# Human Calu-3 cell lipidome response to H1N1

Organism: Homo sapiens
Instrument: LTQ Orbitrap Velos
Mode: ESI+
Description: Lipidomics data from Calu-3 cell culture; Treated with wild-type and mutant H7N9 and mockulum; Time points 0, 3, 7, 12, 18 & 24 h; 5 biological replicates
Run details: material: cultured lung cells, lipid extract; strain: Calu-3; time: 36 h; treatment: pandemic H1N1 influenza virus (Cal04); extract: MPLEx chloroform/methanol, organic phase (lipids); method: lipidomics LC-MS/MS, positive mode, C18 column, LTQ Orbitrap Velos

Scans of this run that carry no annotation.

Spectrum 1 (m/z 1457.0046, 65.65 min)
| M/Z | RelativeIntensity |
| :--- | :--- |
| 621.6962 | 602 |
| 807.2505 | 454 |
| 809.3447 | 654 |
| 812.6694 | 542 |
| 848.7323 | 454 |
| 922.0446 | 490 |
| 1202.8970 | 482 |
| 1355.9258 | 441 |
| 1356.5731 | 617 |
| 1387.2949 | 627 |
| 1405.6642 | 452 |
| 1422.7689 | 505 |
| 1438.5035 | 532 |
| 1439.1790 | 999 |

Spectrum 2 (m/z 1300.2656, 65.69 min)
| M/Z | RelativeIntensity |
| :--- | :--- |
| 601.3491 | 541 |
| 824.5258 | 687 |
| 878.7460 | 456 |
| 927.3082 | 539 |
| 976.2649 | 451 |
| 1028.9608 | 673 |
| 1053.2166 | 607 |
| 1088.1536 | 461 |
| 1199.6082 | 715 |
| 1240.5052 | 850 |
| 1256.2537 | 462 |
| 1265.9421 | 480 |
| 1283.0747 | 999 |
| 1284.1720 | 717 |

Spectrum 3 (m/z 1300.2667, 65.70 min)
| M/Z | RelativeIntensity |
| :--- | :--- |
| 775.6694 | 863 |
| 790.5331 | 446 |
| 828.2378 | 378 |
| 860.7706 | 460 |
| 894.3995 | 536 |
| 964.4491 | 395 |
| 970.4327 | 572 |
| 1020.5675 | 419 |
| 1129.1219 | 423 |
| 1239.6429 | 607 |
| 1242.3303 | 411 |
| 1255.4757 | 530 |
| 1256.4165 | 999 |
| 1267.9629 | 649 |

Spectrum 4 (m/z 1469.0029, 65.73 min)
| M/Z | RelativeIntensity |
| :--- | :--- |
| 576.3884 | 358 |
| 591.9429 | 317 |
| 694.5820 | 289 |
| 722.6934 | 495 |
| 741.7423 | 287 |
| 852.5289 | 342 |
| 869.4093 | 672 |
| 875.4857 | 480 |
| 893.6484 | 827 |
| 897.6122 | 311 |
| 1153.4846 | 317 |
| 1185.9147 | 364 |
| 1410.0458 | 345 |
| 1442.6655 | 999 |

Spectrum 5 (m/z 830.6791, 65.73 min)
| M/Z | RelativeIntensity |
| :--- | :--- |
| 183.9850 | 999 |
| 184.9856 | 204 |
| 186.0146 | 60 |
| 689.6715 | 140 |
| 812.8475 | 30 |

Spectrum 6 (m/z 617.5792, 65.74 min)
| M/Z | RelativeIntensity |
| :--- | :--- |
| 95.0844 | 550 |
| 97.1000 | 999 |
| 109.0999 | 428 |
| 111.1154 | 535 |
| 121.0997 | 304 |
| 123.1153 | 274 |
| 125.1313 | 121 |
| 135.1152 | 241 |
| 264.2653 | 203 |
| 265.2686 | 508 |
| 266.2703 | 188 |
| 268.2964 | 142 |
| 319.2943 | 166 |
| 617.5800 | 263 |

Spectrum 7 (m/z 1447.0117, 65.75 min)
| M/Z | RelativeIntensity |
| :--- | :--- |
| 575.6127 | 425 |
| 827.0757 | 366 |
| 828.1348 | 258 |
| 853.6268 | 727 |
| 854.4241 | 320 |
| 857.7229 | 148 |
| 871.5515 | 990 |
| 872.5681 | 999 |
| 873.6044 | 337 |
| 875.5930 | 159 |
| 879.5906 | 196 |
| 898.4683 | 336 |
| 899.6956 | 214 |
| 900.5996 | 233 |

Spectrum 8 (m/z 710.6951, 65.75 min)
| M/Z | RelativeIntensity |
| :--- | :--- |
| 95.0843 | 203 |
| 107.0938 | 156 |
| 109.0988 | 201 |
| 144.0186 | 147 |
| 230.8681 | 151 |
| 262.0375 | 152 |
| 274.8960 | 145 |
| 311.2899 | 282 |
| 438.4854 | 178 |
| 477.9886 | 150 |
| 498.6691 | 179 |
| 679.4877 | 169 |
| 694.3430 | 569 |
| 695.3380 | 999 |

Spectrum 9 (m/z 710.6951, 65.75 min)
| M/Z | RelativeIntensity |
| :--- | :--- |
| 411.3832 | 412 |
| 439.4861 | 432 |
| 440.4794 | 237 |
| 441.3700 | 176 |
| 465.5144 | 207 |
| 521.4737 | 265 |
| 549.5424 | 432 |
| 564.7016 | 255 |
| 634.6699 | 298 |
| 651.5074 | 180 |
| 652.6990 | 371 |
| 665.4854 | 268 |
| 692.7405 | 999 |
| 693.6163 | 552 |

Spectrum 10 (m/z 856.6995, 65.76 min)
| M/Z | RelativeIntensity |
| :--- | :--- |
| 183.9632 | 999 |
| 185.1076 | 178 |
| 488.2338 | 49 |
| 574.5587 | 57 |
| 575.3844 | 378 |
| 600.4370 | 60 |
| 715.6055 | 212 |
| 716.7512 | 74 |
| 808.6700 | 194 |
| 813.5734 | 54 |
| 820.3552 | 66 |
| 826.7006 | 251 |
| 838.7657 | 437 |
| 856.6915 | 899 |

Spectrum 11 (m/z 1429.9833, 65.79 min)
| M/Z | RelativeIntensity |
| :--- | :--- |
| 400.2303 | 321 |
| 551.2560 | 336 |
| 576.4858 | 381 |
| 602.6947 | 556 |
| 852.6642 | 258 |
| 866.7084 | 262 |
| 877.6156 | 486 |
| 878.8712 | 306 |
| 1169.0442 | 348 |
| 1264.0483 | 438 |
| 1354.6556 | 278 |
| 1411.3552 | 464 |
| 1412.2512 | 999 |
| 1413.1556 | 254 |

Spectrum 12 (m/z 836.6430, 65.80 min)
| M/Z | RelativeIntensity |
| :--- | :--- |
| 91.0534 | 121 |
| 95.0845 | 143 |
| 119.0841 | 164 |
| 121.0996 | 118 |
| 129.0532 | 133 |
| 133.0997 | 133 |
| 146.9800 | 187 |
| 164.0064 | 131 |
| 184.0710 | 419 |
| 203.1768 | 208 |
| 361.2697 | 999 |
| 378.4055 | 280 |
| 476.3803 | 420 |
| 653.5983 | 161 |

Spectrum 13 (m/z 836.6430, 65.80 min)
| M/Z | RelativeIntensity |
| :--- | :--- |
| 361.3013 | 96 |
| 448.4450 | 38 |
| 474.4645 | 59 |
| 475.7068 | 55 |
| 476.3792 | 999 |
| 477.0257 | 33 |
| 504.5119 | 33 |
| 591.5552 | 26 |
| 656.7112 | 184 |
| 674.8002 | 95 |
| 709.5686 | 25 |
| 777.6798 | 181 |
| 793.7449 | 122 |
| 818.6926 | 199 |

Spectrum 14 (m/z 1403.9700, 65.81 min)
| M/Z | RelativeIntensity |
| :--- | :--- |
| 610.2969 | 302 |
| 647.6887 | 244 |
| 950.2322 | 263 |
| 966.6664 | 295 |
| 969.6892 | 207 |
| 1068.5400 | 250 |
| 1197.7327 | 237 |
| 1227.9227 | 285 |
| 1321.3516 | 231 |
| 1321.9707 | 213 |
| 1344.2566 | 439 |
| 1368.9944 | 229 |
| 1385.4539 | 607 |
| 1386.2164 | 999 |

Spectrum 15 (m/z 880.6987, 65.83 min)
| M/Z | RelativeIntensity |
| :--- | :--- |
| 183.9734 | 999 |
| 185.0978 | 191 |
| 593.6570 | 158 |
| 594.5960 | 208 |
| 623.4476 | 251 |
| 624.4953 | 164 |
| 643.6422 | 132 |
| 739.7609 | 671 |
| 757.6602 | 177 |
| 820.5264 | 333 |
| 821.3276 | 335 |
| 821.9808 | 133 |
| 862.1787 | 140 |
| 871.7959 | 154 |

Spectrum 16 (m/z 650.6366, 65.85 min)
| M/Z | RelativeIntensity |
| :--- | :--- |
| 284.3363 | 168 |
| 329.2307 | 46 |
| 443.3484 | 103 |
| 444.3797 | 61 |
| 464.5252 | 46 |
| 506.2319 | 36 |
| 590.5121 | 37 |
| 593.5145 | 102 |
| 594.4367 | 159 |
| 614.4243 | 54 |
| 618.5443 | 39 |
| 627.9322 | 123 |
| 632.7076 | 999 |
| 633.6899 | 90 |

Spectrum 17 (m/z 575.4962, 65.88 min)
| M/Z | RelativeIntensity |
| :--- | :--- |
| 93.0689 | 363 |
| 95.0845 | 999 |
| 97.1002 | 469 |
| 107.0844 | 333 |
| 109.1000 | 551 |
| 111.0793 | 58 |
| 111.1157 | 189 |
| 121.0998 | 739 |
| 123.1155 | 239 |
| 135.1152 | 633 |
| 137.1308 | 124 |
| 149.1307 | 258 |
| 163.1461 | 94 |
| 237.2180 | 62 |

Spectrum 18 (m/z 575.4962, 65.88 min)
| M/Z | RelativeIntensity |
| :--- | :--- |
| 123.0731 | 87 |
| 133.1024 | 66 |
| 135.0237 | 163 |
| 149.0813 | 137 |
| 151.0824 | 75 |
| 219.0963 | 116 |
| 237.1280 | 848 |
| 247.2933 | 239 |
| 265.1867 | 999 |
| 293.1673 | 123 |
| 321.2802 | 191 |
| 323.1836 | 61 |
| 501.4344 | 252 |
| 519.5674 | 69 |

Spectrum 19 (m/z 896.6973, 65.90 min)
| M/Z | RelativeIntensity |
| :--- | :--- |
| 184.0672 | 999 |
| 296.9321 | 391 |
| 472.1621 | 356 |
| 493.4807 | 329 |
| 601.4736 | 675 |
| 613.7183 | 447 |
| 615.4698 | 624 |
| 616.3294 | 506 |
| 623.7811 | 381 |
| 662.6385 | 453 |
| 809.6444 | 321 |
| 838.7999 | 571 |
| 860.8427 | 776 |
| 879.1069 | 839 |

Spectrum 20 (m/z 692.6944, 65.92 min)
| M/Z | RelativeIntensity |
| :--- | :--- |
| 184.0213 | 999 |
| 347.2145 | 119 |
| 348.1877 | 86 |
| 403.2580 | 111 |
| 404.2195 | 227 |
| 459.3026 | 76 |
| 460.3126 | 164 |
| 580.4944 | 22 |
| 634.1138 | 24 |
| 656.0933 | 23 |
| 657.5990 | 34 |
| 674.6348 | 257 |
| 675.5966 | 161 |
| 676.6162 | 34 |

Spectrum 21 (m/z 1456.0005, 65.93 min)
| M/Z | RelativeIntensity |
| :--- | :--- |
| 577.6472 | 500 |
| 604.6484 | 370 |
| 851.6343 | 999 |
| 852.7775 | 558 |
| 878.6162 | 694 |
| 879.7296 | 749 |
| 1197.2461 | 405 |
| 1313.1475 | 378 |
| 1333.7273 | 485 |
| 1396.2458 | 896 |
| 1418.9578 | 559 |
| 1436.2368 | 356 |
| 1437.3547 | 759 |
| 1438.1261 | 765 |

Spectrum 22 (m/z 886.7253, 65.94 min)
| M/Z | RelativeIntensity |
| :--- | :--- |
| 184.1146 | 167 |
| 520.5303 | 46 |
| 586.4730 | 40 |
| 613.6602 | 43 |
| 629.5742 | 43 |
| 630.5229 | 37 |
| 812.7538 | 51 |
| 826.6222 | 38 |
| 843.8612 | 66 |
| 850.7598 | 52 |
| 856.5331 | 108 |
| 867.8457 | 133 |
| 868.7516 | 41 |
| 886.7371 | 999 |

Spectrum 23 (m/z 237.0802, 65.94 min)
| M/Z | RelativeIntensity |
| :--- | :--- |
| 116.9667 | 999 |
| 134.9770 | 102 |
| 152.9873 | 29 |
| 195.0336 | 802 |
| 237.0806 | 24 |

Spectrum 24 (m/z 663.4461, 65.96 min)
| M/Z | RelativeIntensity |
| :--- | :--- |
| 551.3471 | 167 |
| 607.4059 | 999 |
| 644.6721 | 35 |
| 645.7171 | 36 |

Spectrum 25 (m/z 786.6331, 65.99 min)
| M/Z | RelativeIntensity |
| :--- | :--- |
| 184.0896 | 999 |
| 202.8719 | 77 |
| 240.7305 | 37 |
| 293.6891 | 47 |
| 295.3446 | 102 |
| 392.3732 | 174 |
| 456.3586 | 93 |
| 503.1742 | 107 |
| 556.9242 | 39 |
| 702.8679 | 54 |
| 732.6989 | 120 |
| 748.1229 | 58 |
| 754.1234 | 93 |
| 768.9188 | 408 |

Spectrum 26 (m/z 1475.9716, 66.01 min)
| M/Z | RelativeIntensity |
| :--- | :--- |
| 95.0844 | 70 |
| 109.0999 | 56 |
| 121.1000 | 27 |
| 123.1154 | 29 |
| 135.1151 | 32 |
| 176.9899 | 35 |
| 256.9556 | 107 |
| 263.2337 | 42 |
| 265.2495 | 56 |
| 274.9656 | 999 |
| 599.4954 | 52 |
| 601.5112 | 769 |
| 603.5258 | 61 |
| 875.4699 | 40 |

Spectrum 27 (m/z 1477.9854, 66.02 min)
| M/Z | RelativeIntensity |
| :--- | :--- |
| 93.0689 | 45 |
| 95.0846 | 162 |
| 109.1002 | 71 |
| 121.0996 | 57 |
| 123.1155 | 44 |
| 135.1149 | 59 |
| 176.9905 | 89 |
| 195.0005 | 65 |
| 256.9556 | 190 |
| 274.9658 | 999 |
| 275.9675 | 41 |
| 601.5121 | 75 |
| 602.5154 | 135 |
| 603.5207 | 46 |

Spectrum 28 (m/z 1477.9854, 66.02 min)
| M/Z | RelativeIntensity |
| :--- | :--- |
| 599.5609 | 25 |
| 600.5553 | 33 |
| 601.5872 | 339 |
| 602.5697 | 354 |
| 603.5465 | 115 |
| 604.5852 | 31 |
| 857.5543 | 36 |
| 858.4900 | 45 |
| 873.5349 | 59 |
| 874.7151 | 121 |
| 875.5767 | 871 |
| 876.5413 | 999 |
| 877.5161 | 366 |
| 878.4761 | 93 |

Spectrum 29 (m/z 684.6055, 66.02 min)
| M/Z | RelativeIntensity |
| :--- | :--- |
| 95.0845 | 401 |
| 97.1001 | 91 |
| 109.0999 | 337 |
| 111.1155 | 46 |
| 123.1155 | 130 |
| 137.1307 | 74 |
| 155.1410 | 133 |
| 183.1719 | 258 |
| 211.2027 | 172 |
| 411.3416 | 302 |
| 439.3727 | 873 |
| 467.4031 | 999 |
| 495.4341 | 387 |
| 523.4646 | 64 |

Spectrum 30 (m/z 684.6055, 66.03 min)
| M/Z | RelativeIntensity |
| :--- | :--- |
| 355.0885 | 24 |
| 411.3414 | 214 |
| 429.1559 | 97 |
| 439.4049 | 775 |
| 467.4371 | 999 |
| 495.4855 | 464 |
| 523.5103 | 115 |
| 666.7979 | 50 |

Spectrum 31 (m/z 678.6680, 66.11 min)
| M/Z | RelativeIntensity |
| :--- | :--- |
| 95.0845 | 33 |
| 97.1001 | 24 |
| 109.1000 | 26 |
| 266.2808 | 148 |
| 284.2911 | 290 |
| 294.3121 | 72 |
| 302.3015 | 52 |
| 312.3221 | 149 |
| 330.3324 | 30 |
| 642.6463 | 67 |
| 660.6570 | 999 |
| 678.6683 | 24 |

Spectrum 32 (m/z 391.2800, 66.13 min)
| M/Z | RelativeIntensity |
| :--- | :--- |
| 113.1402 | 374 |
| 145.1186 | 766 |
| 163.0498 | 459 |
| 178.2174 | 425 |
| 233.2030 | 410 |
| 237.2889 | 999 |
| 257.7404 | 439 |
| 269.1962 | 433 |
| 279.3406 | 559 |
| 299.2198 | 476 |
| 303.2383 | 342 |
| 335.3608 | 676 |
| 373.9506 | 779 |
| 375.1500 | 946 |

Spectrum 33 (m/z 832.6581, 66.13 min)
| M/Z | RelativeIntensity |
| :--- | :--- |
| 124.9986 | 28 |
| 184.0710 | 999 |
| 185.0747 | 155 |
| 186.0753 | 114 |
| 187.0788 | 20 |
| 691.6416 | 134 |

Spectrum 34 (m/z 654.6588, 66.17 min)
| M/Z | RelativeIntensity |
| :--- | :--- |
| 95.0845 | 27 |
| 266.2808 | 104 |
| 267.2843 | 139 |
| 268.2877 | 41 |
| 284.2912 | 168 |
| 285.2944 | 221 |
| 286.2979 | 95 |
| 302.3018 | 31 |
| 303.3047 | 46 |
| 368.3842 | 52 |
| 369.3876 | 119 |
| 370.3908 | 74 |
| 618.6376 | 68 |
| 636.6477 | 999 |

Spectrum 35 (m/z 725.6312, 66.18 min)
| M/Z | RelativeIntensity |
| :--- | :--- |
| 361.3274 | 162 |
| 362.2594 | 242 |
| 364.2191 | 430 |
| 365.3127 | 593 |
| 401.4951 | 130 |
| 603.5857 | 112 |
| 627.6168 | 185 |
| 666.4727 | 999 |
| 667.4514 | 450 |
| 681.6714 | 144 |
| 682.6393 | 532 |
| 707.6648 | 564 |
| 708.5244 | 354 |
| 709.3883 | 139 |

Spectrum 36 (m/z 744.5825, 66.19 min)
| M/Z | RelativeIntensity |
| :--- | :--- |
| 183.9871 | 999 |
| 504.4008 | 59 |
| 603.5858 | 321 |
| 684.5583 | 94 |
| 685.6251 | 32 |
| 725.7551 | 43 |
| 726.7410 | 70 |

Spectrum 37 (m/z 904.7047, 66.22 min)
| M/Z | RelativeIntensity |
| :--- | :--- |
| 184.0408 | 999 |
| 492.4540 | 185 |
| 493.5325 | 134 |
| 605.2629 | 139 |
| 646.9490 | 118 |
| 648.7496 | 124 |
| 660.6415 | 128 |
| 719.7402 | 207 |
| 763.8806 | 217 |
| 844.3007 | 195 |
| 861.9280 | 131 |
| 871.3533 | 118 |
| 886.0808 | 222 |
| 886.9744 | 267 |

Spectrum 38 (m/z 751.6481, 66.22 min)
| M/Z | RelativeIntensity |
| :--- | :--- |
| 95.0847 | 30 |
| 124.9973 | 25 |
| 184.0708 | 999 |
| 185.0743 | 378 |
| 186.0750 | 248 |
| 197.0197 | 23 |
| 198.9565 | 27 |
| 224.9189 | 23 |
| 237.2021 | 22 |
| 374.2127 | 28 |
| 388.2885 | 74 |
| 430.3764 | 25 |
| 450.4683 | 23 |
| 653.4868 | 141 |

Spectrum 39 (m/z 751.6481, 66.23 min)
| M/Z | RelativeIntensity |
| :--- | :--- |
| 184.0015 | 650 |
| 185.0247 | 244 |
| 186.0151 | 224 |
| 364.2498 | 294 |
| 387.2240 | 173 |
| 390.2360 | 370 |
| 391.3508 | 214 |
| 627.7118 | 171 |
| 653.5795 | 644 |
| 708.4888 | 163 |
| 709.6179 | 280 |
| 733.5620 | 665 |
| 734.5836 | 328 |
| 751.6519 | 999 |

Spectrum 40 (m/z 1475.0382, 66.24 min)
| M/Z | RelativeIntensity |
| :--- | :--- |
| 599.6533 | 106 |
| 600.6298 | 197 |
| 601.5823 | 412 |
| 602.5685 | 198 |
| 849.5559 | 52 |
| 851.4349 | 53 |
| 854.7081 | 67 |
| 873.5844 | 631 |
| 874.5553 | 527 |
| 875.5571 | 999 |
| 876.4880 | 380 |
| 877.5193 | 95 |
| 899.6713 | 54 |
| 900.7281 | 82 |

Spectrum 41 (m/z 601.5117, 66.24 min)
| M/Z | RelativeIntensity |
| :--- | :--- |
| 93.0689 | 260 |
| 95.0846 | 999 |
| 96.0879 | 165 |
| 97.1002 | 281 |
| 107.0844 | 239 |
| 109.1000 | 620 |
| 111.1157 | 126 |
| 121.0998 | 457 |
| 123.1155 | 317 |
| 133.0996 | 142 |
| 135.1152 | 387 |
| 137.1309 | 140 |
| 149.1307 | 190 |
| 265.2496 | 119 |

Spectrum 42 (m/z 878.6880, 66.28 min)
| M/Z | RelativeIntensity |
| :--- | :--- |
| 184.0260 | 999 |
| 592.5087 | 39 |
| 604.7282 | 23 |
| 695.7262 | 26 |
| 737.6753 | 113 |
| 755.5870 | 23 |
| 818.6550 | 83 |
| 819.6841 | 309 |
| 835.7435 | 192 |
| 860.6198 | 26 |

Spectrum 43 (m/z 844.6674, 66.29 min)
| M/Z | RelativeIntensity |
| :--- | :--- |
| 184.0772 | 999 |
| 264.3163 | 54 |
| 589.3816 | 87 |
| 590.6448 | 74 |
| 593.3558 | 237 |
| 645.5352 | 71 |
| 661.5203 | 59 |
| 675.4073 | 57 |
| 721.5326 | 122 |
| 754.5153 | 249 |
| 785.7186 | 351 |
| 803.6890 | 80 |
| 821.0345 | 95 |
| 826.2703 | 89 |

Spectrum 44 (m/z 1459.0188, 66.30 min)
| M/Z | RelativeIntensity |
| :--- | :--- |
| 688.4572 | 391 |
| 839.8030 | 395 |
| 849.3837 | 364 |
| 851.6465 | 469 |
| 854.7423 | 620 |
| 868.6583 | 480 |
| 871.3599 | 572 |
| 883.6509 | 397 |
| 1229.7683 | 366 |
| 1248.0450 | 901 |
| 1416.1157 | 415 |
| 1423.1523 | 999 |
| 1427.0732 | 405 |
| 1441.0751 | 435 |

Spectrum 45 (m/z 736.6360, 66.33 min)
| M/Z | RelativeIntensity |
| :--- | :--- |
| 184.0288 | 27 |
| 437.3616 | 919 |
| 439.5093 | 34 |
| 465.4043 | 877 |
| 467.4208 | 44 |
| 493.4280 | 48 |
| 519.4686 | 34 |
| 547.4997 | 190 |
| 575.5090 | 999 |
| 576.1636 | 37 |
| 701.6251 | 43 |
| 718.9067 | 21 |
| 719.6433 | 310 |

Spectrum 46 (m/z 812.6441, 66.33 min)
| M/Z | RelativeIntensity |
| :--- | :--- |
| 120.9646 | 33 |
| 184.0711 | 999 |
| 207.9956 | 345 |
| 337.2695 | 98 |
| 339.2853 | 339 |
| 421.3631 | 99 |
| 423.3777 | 80 |
| 449.3947 | 27 |
| 474.3645 | 59 |
| 605.5427 | 100 |
| 627.5222 | 48 |

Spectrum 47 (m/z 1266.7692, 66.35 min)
| M/Z | RelativeIntensity |
| :--- | :--- |
| 919.7919 | 335 |
| 994.4210 | 343 |
| 1068.4529 | 288 |
| 1099.5667 | 339 |
| 1126.6511 | 648 |
| 1150.1536 | 345 |
| 1155.7745 | 447 |
| 1205.3828 | 361 |
| 1207.9601 | 404 |
| 1211.8351 | 850 |
| 1214.4736 | 320 |
| 1221.2473 | 458 |
| 1249.1770 | 443 |
| 1250.3083 | 999 |

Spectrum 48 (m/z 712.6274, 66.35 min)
| M/Z | RelativeIntensity |
| :--- | :--- |
| 127.1103 | 114 |
| 411.3416 | 224 |
| 412.3449 | 431 |
| 413.3478 | 331 |
| 437.3563 | 135 |
| 438.3602 | 368 |
| 439.3658 | 391 |
| 440.3759 | 455 |
| 441.3781 | 427 |
| 465.3881 | 124 |
| 466.3911 | 360 |
| 467.3942 | 419 |
| 550.4830 | 421 |
| 551.4871 | 999 |

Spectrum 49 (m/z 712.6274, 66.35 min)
| M/Z | RelativeIntensity |
| :--- | :--- |
| 411.3806 | 185 |
| 412.3908 | 359 |
| 413.3818 | 332 |
| 438.4033 | 260 |
| 439.4201 | 341 |
| 440.4113 | 409 |
| 441.4173 | 361 |
| 465.4137 | 92 |
| 466.4412 | 283 |
| 467.4406 | 317 |
| 549.5361 | 106 |
| 550.5623 | 396 |
| 551.5487 | 999 |
| 695.6603 | 262 |

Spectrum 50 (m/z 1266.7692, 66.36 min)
| M/Z | RelativeIntensity |
| :--- | :--- |
| 340.1032 | 96 |
| 816.7178 | 170 |
| 964.8450 | 89 |
| 1011.0338 | 145 |
| 1154.7100 | 214 |
| 1165.2050 | 122 |
| 1210.8291 | 999 |
| 1212.2058 | 87 |
| 1230.8973 | 190 |
| 1237.7672 | 146 |
| 1243.4478 | 103 |
| 1248.3622 | 121 |
| 1249.0713 | 558 |
| 1250.1239 | 136 |

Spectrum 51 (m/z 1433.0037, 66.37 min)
| M/Z | RelativeIntensity |
| :--- | :--- |
| 589.4179 | 673 |
| 656.5026 | 559 |
| 821.7891 | 999 |
| 885.6029 | 531 |
| 1040.4985 | 883 |
| 1157.2070 | 597 |
| 1250.9077 | 522 |
| 1252.6497 | 468 |
| 1335.3079 | 528 |
| 1371.9392 | 520 |
| 1375.1238 | 461 |
| 1380.7042 | 629 |
| 1390.2913 | 593 |
| 1414.4866 | 738 |

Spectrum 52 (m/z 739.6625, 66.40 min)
| M/Z | RelativeIntensity |
| :--- | :--- |
| 438.4131 | 402 |
| 439.4664 | 451 |
| 440.4434 | 250 |
| 453.4749 | 999 |
| 466.4556 | 274 |
| 467.4725 | 284 |
| 468.4698 | 317 |
| 538.5682 | 258 |
| 539.6080 | 246 |
| 577.5203 | 461 |
| 578.6386 | 533 |
| 593.7348 | 376 |
| 721.5286 | 428 |
| 722.6987 | 250 |

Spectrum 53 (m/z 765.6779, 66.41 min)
| M/Z | RelativeIntensity |
| :--- | :--- |
| 97.1000 | 69 |
| 102.1265 | 79 |
| 146.9801 | 999 |
| 184.0710 | 469 |
| 185.0740 | 160 |
| 186.0757 | 96 |
| 327.1716 | 216 |
| 439.3713 | 73 |
| 440.5085 | 56 |
| 509.3538 | 93 |
| 577.9625 | 55 |
| 619.5933 | 364 |
| 641.5710 | 219 |
| 667.4631 | 808 |

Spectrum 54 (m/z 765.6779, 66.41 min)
| M/Z | RelativeIntensity |
| :--- | :--- |
| 483.3069 | 26 |
| 499.2411 | 60 |
| 619.7178 | 937 |
| 620.6313 | 119 |
| 621.6903 | 22 |
| 641.5974 | 999 |
| 642.7113 | 302 |
| 667.4463 | 71 |
| 668.3287 | 59 |
| 695.5350 | 43 |
| 707.5560 | 41 |
| 709.5123 | 57 |
| 746.7086 | 32 |
| 747.8158 | 26 |

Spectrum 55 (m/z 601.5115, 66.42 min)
| M/Z | RelativeIntensity |
| :--- | :--- |
| 93.0689 | 192 |
| 95.0845 | 742 |
| 97.1001 | 241 |
| 107.0844 | 180 |
| 109.1000 | 488 |
| 121.0998 | 346 |
| 123.1154 | 286 |
| 135.1152 | 300 |
| 137.1308 | 124 |
| 149.1306 | 173 |
| 163.1462 | 116 |
| 263.2336 | 194 |
| 265.2495 | 235 |
| 601.5117 | 999 |

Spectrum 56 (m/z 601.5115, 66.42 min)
| M/Z | RelativeIntensity |
| :--- | :--- |
| 135.0734 | 130 |
| 147.0571 | 132 |
| 149.1336 | 191 |
| 163.1452 | 171 |
| 245.3082 | 193 |
| 247.2093 | 336 |
| 263.1821 | 830 |
| 264.2555 | 136 |
| 265.1992 | 930 |
| 319.3041 | 999 |
| 321.3228 | 395 |
| 509.6215 | 130 |
| 527.5608 | 483 |
| 545.5298 | 216 |

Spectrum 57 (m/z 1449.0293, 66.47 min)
| M/Z | RelativeIntensity |
| :--- | :--- |
| 573.5435 | 406 |
| 599.6581 | 307 |
| 600.6211 | 276 |
| 601.5695 | 327 |
| 602.6483 | 258 |
| 847.6437 | 999 |
| 848.6855 | 405 |
| 849.5011 | 559 |
| 850.6461 | 318 |
| 873.6274 | 529 |
| 874.6351 | 416 |
| 875.5728 | 741 |
| 876.5215 | 721 |
| 899.5319 | 484 |

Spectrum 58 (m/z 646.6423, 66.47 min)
| M/Z | RelativeIntensity |
| :--- | :--- |
| 250.2503 | 23 |
| 252.2657 | 125 |
| 264.2655 | 999 |
| 266.2812 | 25 |
| 278.2810 | 203 |
| 282.2758 | 196 |
| 296.2914 | 37 |
| 382.4003 | 23 |

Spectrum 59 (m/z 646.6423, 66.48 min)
| M/Z | RelativeIntensity |
| :--- | :--- |
| 264.2484 | 631 |
| 278.2870 | 112 |
| 282.2452 | 48 |
| 382.4246 | 42 |
| 441.3340 | 142 |
| 591.4425 | 57 |
| 616.7256 | 145 |
| 628.6793 | 999 |
| 629.5051 | 21 |

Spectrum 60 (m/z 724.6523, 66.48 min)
| M/Z | RelativeIntensity |
| :--- | :--- |
| 95.0845 | 181 |
| 107.0841 | 107 |
| 119.0840 | 191 |
| 121.0999 | 124 |
| 129.0531 | 155 |
| 133.0996 | 134 |
| 135.1150 | 107 |
| 164.0057 | 138 |
| 184.0696 | 127 |
| 203.1764 | 213 |
| 266.2805 | 203 |
| 361.2693 | 999 |
| 364.2559 | 402 |
| 681.4725 | 110 |

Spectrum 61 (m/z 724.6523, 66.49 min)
| M/Z | RelativeIntensity |
| :--- | :--- |
| 311.2424 | 49 |
| 361.2550 | 293 |
| 364.2943 | 999 |
| 425.4171 | 73 |
| 583.6232 | 60 |
| 600.7254 | 56 |
| 624.6017 | 57 |
| 626.7039 | 65 |
| 666.5929 | 264 |
| 680.6534 | 73 |
| 681.5710 | 466 |
| 682.5767 | 84 |
| 706.7301 | 666 |
| 707.5862 | 220 |

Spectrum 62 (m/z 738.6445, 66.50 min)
| M/Z | RelativeIntensity |
| :--- | :--- |
| 437.3545 | 192 |
| 438.3846 | 441 |
| 439.3781 | 407 |
| 440.3777 | 226 |
| 441.3863 | 145 |
| 464.3687 | 117 |
| 465.4142 | 265 |
| 466.3887 | 511 |
| 467.4033 | 441 |
| 549.5372 | 125 |
| 575.6525 | 111 |
| 576.5336 | 398 |
| 577.5182 | 999 |
| 721.7318 | 330 |

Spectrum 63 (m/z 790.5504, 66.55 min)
| M/Z | RelativeIntensity |
| :--- | :--- |
| 184.0322 | 473 |
| 185.1239 | 60 |
| 284.3417 | 28 |
| 394.2603 | 36 |
| 454.5367 | 75 |
| 463.7513 | 34 |
| 466.5105 | 28 |
| 479.2448 | 47 |
| 509.4331 | 34 |
| 605.5515 | 999 |
| 649.8064 | 97 |
| 702.0327 | 39 |
| 731.6526 | 58 |
| 772.7222 | 78 |

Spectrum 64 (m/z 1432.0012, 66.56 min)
| M/Z | RelativeIntensity |
| :--- | :--- |
| 687.9028 | 380 |
| 853.4155 | 999 |
| 856.4783 | 751 |
| 857.5835 | 502 |
| 859.7478 | 473 |
| 937.6337 | 774 |
| 990.4944 | 358 |
| 1248.0029 | 439 |
| 1264.0918 | 373 |
| 1268.4679 | 491 |
| 1314.5764 | 346 |
| 1380.7570 | 502 |
| 1389.5662 | 506 |
| 1413.5658 | 777 |

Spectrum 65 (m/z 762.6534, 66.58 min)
| M/Z | RelativeIntensity |
| :--- | :--- |
| 95.0845 | 84 |
| 109.1000 | 81 |
| 127.1103 | 80 |
| 135.1152 | 40 |
| 184.0710 | 999 |
| 185.0745 | 123 |
| 186.0753 | 49 |
| 263.2337 | 60 |
| 265.2493 | 46 |
| 463.3727 | 288 |
| 465.3882 | 352 |
| 491.4033 | 96 |
| 573.4805 | 79 |
| 601.5115 | 264 |

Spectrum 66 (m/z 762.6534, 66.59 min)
| M/Z | RelativeIntensity |
| :--- | :--- |
| 184.0083 | 999 |
| 185.0592 | 85 |
| 368.9447 | 154 |
| 466.7216 | 82 |
| 496.9577 | 152 |
| 509.2405 | 120 |
| 510.2540 | 124 |
| 511.0823 | 76 |
| 621.7244 | 110 |
| 623.5888 | 77 |
| 688.6353 | 114 |
| 702.3300 | 73 |
| 742.1179 | 80 |
| 744.5691 | 143 |

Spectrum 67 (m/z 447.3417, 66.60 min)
| M/Z | RelativeIntensity |
| :--- | :--- |
| 149.0215 | 999 |
| 167.0314 | 44 |
| 187.1585 | 28 |
| 232.2095 | 36 |
| 387.3554 | 25 |
| 394.1850 | 29 |
| 433.1339 | 27 |

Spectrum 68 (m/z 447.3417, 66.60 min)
| M/Z | RelativeIntensity |
| :--- | :--- |
| 141.0773 | 551 |
| 148.9944 | 77 |
| 183.1187 | 35 |
| 213.1568 | 30 |
| 247.1522 | 31 |
| 289.1469 | 999 |
| 307.1970 | 282 |
| 360.2432 | 37 |
| 379.3442 | 50 |
| 411.4264 | 55 |
| 418.3640 | 63 |
| 429.3869 | 114 |
| 430.2950 | 58 |
| 431.1268 | 229 |

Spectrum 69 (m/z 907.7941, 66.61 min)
| M/Z | RelativeIntensity |
| :--- | :--- |
| 312.3242 | 541 |
| 313.2043 | 422 |
| 558.1168 | 340 |
| 600.4102 | 356 |
| 619.1738 | 360 |
| 624.4924 | 491 |
| 625.6547 | 875 |
| 627.3184 | 865 |
| 635.7598 | 359 |
| 651.5880 | 361 |
| 655.3792 | 355 |
| 724.7151 | 457 |
| 848.7097 | 999 |
| 889.8228 | 787 |

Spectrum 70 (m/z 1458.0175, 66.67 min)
| M/Z | RelativeIntensity |
| :--- | :--- |
| 851.5916 | 251 |
| 854.4517 | 290 |
| 877.7152 | 237 |
| 881.6362 | 188 |
| 897.4860 | 170 |
| 1083.7443 | 268 |
| 1147.5902 | 242 |
| 1218.0088 | 178 |
| 1285.5323 | 276 |
| 1333.8732 | 642 |
| 1396.9967 | 170 |
| 1406.2645 | 221 |
| 1439.6823 | 999 |
| 1441.3423 | 241 |

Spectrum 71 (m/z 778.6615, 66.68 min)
| M/Z | RelativeIntensity |
| :--- | :--- |
| 183.9725 | 999 |
| 185.0760 | 241 |
| 185.9938 | 156 |
| 387.3441 | 63 |
| 392.3898 | 129 |
| 593.7236 | 91 |
| 637.6462 | 48 |
| 654.7542 | 297 |
| 719.3492 | 67 |
| 720.7512 | 44 |
| 735.6788 | 28 |
| 743.1370 | 28 |
| 743.7505 | 118 |
| 760.6073 | 76 |

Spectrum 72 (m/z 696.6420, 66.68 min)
| M/Z | RelativeIntensity |
| :--- | :--- |
| 95.0845 | 55 |
| 133.0843 | 59 |
| 184.0710 | 70 |
| 282.2733 | 54 |
| 294.3131 | 137 |
| 300.2846 | 56 |
| 311.2904 | 999 |
| 312.3217 | 192 |
| 313.2698 | 155 |
| 384.3828 | 56 |
| 423.3771 | 143 |
| 660.6574 | 122 |
| 678.6676 | 876 |
| 696.6388 | 161 |

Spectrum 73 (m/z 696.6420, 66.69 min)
| M/Z | RelativeIntensity |
| :--- | :--- |
| 311.2449 | 396 |
| 313.1471 | 136 |
| 423.3498 | 121 |
| 440.4270 | 20 |
| 636.9431 | 26 |
| 653.2805 | 20 |
| 660.7526 | 63 |
| 661.7385 | 136 |
| 678.7488 | 999 |
| 679.6196 | 216 |
| 688.2362 | 23 |

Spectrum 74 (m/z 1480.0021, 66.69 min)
| M/Z | RelativeIntensity |
| :--- | :--- |
| 95.0844 | 66 |
| 109.0998 | 48 |
| 135.1147 | 39 |
| 176.9898 | 46 |
| 256.9554 | 98 |
| 265.2487 | 55 |
| 274.9655 | 999 |
| 275.9687 | 70 |
| 276.9699 | 51 |
| 601.5098 | 152 |
| 602.5150 | 228 |
| 603.5239 | 254 |
| 604.5301 | 240 |
| 605.5330 | 83 |

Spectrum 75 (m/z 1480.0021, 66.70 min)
| M/Z | RelativeIntensity |
| :--- | :--- |
| 601.5477 | 288 |
| 602.5861 | 322 |
| 603.5847 | 384 |
| 604.5914 | 332 |
| 605.5878 | 75 |
| 857.6243 | 49 |
| 858.5533 | 35 |
| 859.5441 | 40 |
| 860.6011 | 48 |
| 875.5520 | 675 |
| 876.5609 | 999 |
| 877.5510 | 952 |
| 878.5618 | 924 |
| 879.5573 | 277 |

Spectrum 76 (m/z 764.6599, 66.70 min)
| M/Z | RelativeIntensity |
| :--- | :--- |
| 95.0845 | 742 |
| 96.0878 | 221 |
| 97.1001 | 234 |
| 109.0999 | 653 |
| 110.1033 | 226 |
| 121.0997 | 345 |
| 123.1154 | 269 |
| 127.1102 | 476 |
| 135.1151 | 302 |
| 184.0708 | 999 |
| 185.0744 | 249 |
| 464.3756 | 223 |
| 465.3813 | 250 |
| 466.3910 | 240 |

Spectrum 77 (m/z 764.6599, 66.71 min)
| M/Z | RelativeIntensity |
| :--- | :--- |
| 321.3578 | 142 |
| 354.1011 | 199 |
| 400.2728 | 115 |
| 458.5039 | 308 |
| 468.0580 | 188 |
| 523.2465 | 108 |
| 618.7460 | 505 |
| 619.6687 | 999 |
| 641.0651 | 227 |
| 641.8926 | 356 |
| 666.4799 | 374 |
| 707.1031 | 172 |
| 743.8263 | 190 |
| 748.6498 | 607 |

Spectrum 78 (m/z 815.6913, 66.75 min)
| M/Z | RelativeIntensity |
| :--- | :--- |
| 184.0868 | 999 |
| 354.1105 | 47 |
| 416.2711 | 27 |
| 428.2882 | 37 |
| 445.7831 | 52 |
| 451.1175 | 44 |
| 492.2416 | 94 |
| 556.6272 | 52 |
| 565.2296 | 72 |
| 672.1042 | 66 |
| 694.2441 | 45 |
| 758.7974 | 42 |
| 782.2107 | 42 |
| 799.1403 | 209 |

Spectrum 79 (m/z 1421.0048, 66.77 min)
| M/Z | RelativeIntensity |
| :--- | :--- |
| 568.9902 | 735 |
| 675.5281 | 695 |
| 801.7092 | 386 |
| 879.5929 | 382 |
| 880.7728 | 534 |
| 1127.1564 | 443 |
| 1159.0056 | 897 |
| 1248.3795 | 834 |
| 1258.0565 | 436 |
| 1332.7146 | 353 |
| 1351.1564 | 707 |
| 1372.0546 | 389 |
| 1402.3170 | 999 |
| 1403.6400 | 384 |

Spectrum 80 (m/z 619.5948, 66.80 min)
| M/Z | RelativeIntensity |
| :--- | :--- |
| 95.0845 | 310 |
| 97.1001 | 999 |
| 109.0999 | 234 |
| 111.1155 | 541 |
| 121.0995 | 63 |
| 123.1153 | 118 |
| 125.1309 | 139 |
| 135.1150 | 53 |
| 137.1308 | 71 |
| 151.1460 | 34 |
| 239.2342 | 52 |
| 297.2750 | 47 |
| 363.3592 | 40 |
| 619.5938 | 265 |

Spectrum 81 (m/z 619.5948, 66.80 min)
| M/Z | RelativeIntensity |
| :--- | :--- |
| 135.0304 | 68 |
| 149.0518 | 83 |
| 151.1089 | 55 |
| 179.1647 | 51 |
| 191.2187 | 55 |
| 225.1743 | 55 |
| 247.2668 | 55 |
| 281.2724 | 141 |
| 297.3582 | 92 |
| 307.2961 | 108 |
| 321.3892 | 73 |
| 345.3058 | 533 |
| 363.4263 | 999 |
| 377.3678 | 51 |

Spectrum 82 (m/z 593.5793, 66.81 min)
| M/Z | RelativeIntensity |
| :--- | :--- |
| 95.0845 | 999 |
| 97.1002 | 516 |
| 99.1159 | 251 |
| 109.1000 | 695 |
| 111.1156 | 311 |
| 113.1310 | 121 |
| 123.1156 | 393 |
| 137.1307 | 178 |
| 239.2335 | 355 |
| 257.2443 | 158 |
| 297.2757 | 263 |
| 310.3071 | 421 |
| 353.3363 | 136 |
| 593.5777 | 578 |

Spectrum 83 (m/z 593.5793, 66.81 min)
| M/Z | RelativeIntensity |
| :--- | :--- |
| 155.1103 | 341 |
| 169.1309 | 299 |
| 183.1735 | 356 |
| 197.2352 | 253 |
| 211.2182 | 368 |
| 225.1569 | 628 |
| 281.2678 | 999 |
| 297.2626 | 432 |
| 309.3117 | 450 |
| 319.3557 | 597 |
| 337.3181 | 959 |
| 353.4093 | 317 |
| 575.4311 | 239 |
| 593.5846 | 843 |

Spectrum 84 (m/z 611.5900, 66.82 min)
| M/Z | RelativeIntensity |
| :--- | :--- |
| 275.0882 | 118 |
| 284.2607 | 104 |
| 355.1534 | 403 |
| 357.0947 | 999 |
| 400.1577 | 140 |
| 412.3392 | 104 |
| 467.4302 | 106 |
| 500.4257 | 195 |
| 534.3691 | 224 |
| 555.5070 | 121 |
| 556.3713 | 151 |
| 579.3524 | 109 |
| 593.7537 | 459 |
| 603.5829 | 153 |

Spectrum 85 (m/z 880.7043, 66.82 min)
| M/Z | RelativeIntensity |
| :--- | :--- |
| 184.0018 | 999 |
| 185.0797 | 53 |
| 592.4928 | 87 |
| 598.4904 | 24 |
| 606.5797 | 21 |
| 623.5854 | 22 |
| 640.4729 | 26 |
| 697.8235 | 47 |
| 739.7458 | 176 |
| 821.6370 | 154 |
| 838.0376 | 25 |
| 861.7445 | 22 |
| 863.0852 | 97 |

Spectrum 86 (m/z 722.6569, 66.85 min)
| M/Z | RelativeIntensity |
| :--- | :--- |
| 184.0047 | 382 |
| 186.0461 | 49 |
| 339.3436 | 425 |
| 421.5143 | 67 |
| 423.4422 | 628 |
| 449.4787 | 142 |
| 497.4940 | 67 |
| 599.6453 | 123 |
| 662.5294 | 48 |
| 687.7556 | 999 |
| 704.7230 | 100 |
| 705.6708 | 987 |
| 706.5076 | 209 |
| 709.2792 | 48 |

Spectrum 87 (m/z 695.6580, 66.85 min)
| M/Z | RelativeIntensity |
| :--- | :--- |
| 135.8776 | 187 |
| 215.2107 | 464 |
| 239.1768 | 197 |
| 251.9104 | 175 |
| 311.3046 | 979 |
| 341.3455 | 591 |
| 402.2786 | 191 |
| 411.4936 | 186 |
| 426.6686 | 222 |
| 481.5264 | 303 |
| 661.6304 | 234 |
| 678.9010 | 773 |
| 679.5093 | 999 |
| 686.0753 | 415 |

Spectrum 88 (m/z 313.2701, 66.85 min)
| M/Z | RelativeIntensity |
| :--- | :--- |
| 95.0845 | 118 |
| 97.1002 | 43 |
| 103.0742 | 21 |
| 109.1000 | 81 |
| 111.1156 | 11 |
| 117.0897 | 9 |
| 123.1154 | 44 |
| 125.1307 | 7 |
| 137.1306 | 19 |
| 151.1466 | 7 |
| 221.2238 | 6 |
| 239.2339 | 40 |
| 257.2444 | 127 |
| 313.2701 | 999 |

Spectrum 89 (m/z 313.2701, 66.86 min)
| M/Z | RelativeIntensity |
| :--- | :--- |
| 71.0665 | 45 |
| 81.0474 | 116 |
| 83.0561 | 80 |
| 95.0425 | 176 |
| 97.0854 | 90 |
| 109.0535 | 177 |
| 123.0691 | 141 |
| 125.1298 | 61 |
| 137.0671 | 120 |
| 151.1646 | 42 |
| 221.1623 | 132 |
| 239.1548 | 702 |
| 257.1962 | 999 |
| 295.2696 | 45 |

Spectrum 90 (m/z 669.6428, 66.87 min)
| M/Z | RelativeIntensity |
| :--- | :--- |
| 283.2247 | 84 |
| 284.2750 | 121 |
| 285.2533 | 35 |
| 311.3850 | 146 |
| 312.2627 | 61 |
| 413.1256 | 32 |
| 557.4663 | 33 |
| 595.3902 | 52 |
| 610.3210 | 70 |
| 613.5010 | 54 |
| 627.0200 | 86 |
| 651.6699 | 999 |
| 652.6661 | 198 |
| 653.4695 | 34 |

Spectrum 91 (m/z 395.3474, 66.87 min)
| M/Z | RelativeIntensity |
| :--- | :--- |
| 93.0688 | 163 |
| 95.0845 | 608 |
| 97.1001 | 566 |
| 107.0842 | 159 |
| 109.0999 | 421 |
| 111.1155 | 227 |
| 121.0997 | 361 |
| 123.1154 | 185 |
| 125.0946 | 79 |
| 135.1151 | 352 |
| 149.1305 | 166 |
| 303.3014 | 78 |
| 321.3113 | 94 |
| 395.3468 | 999 |
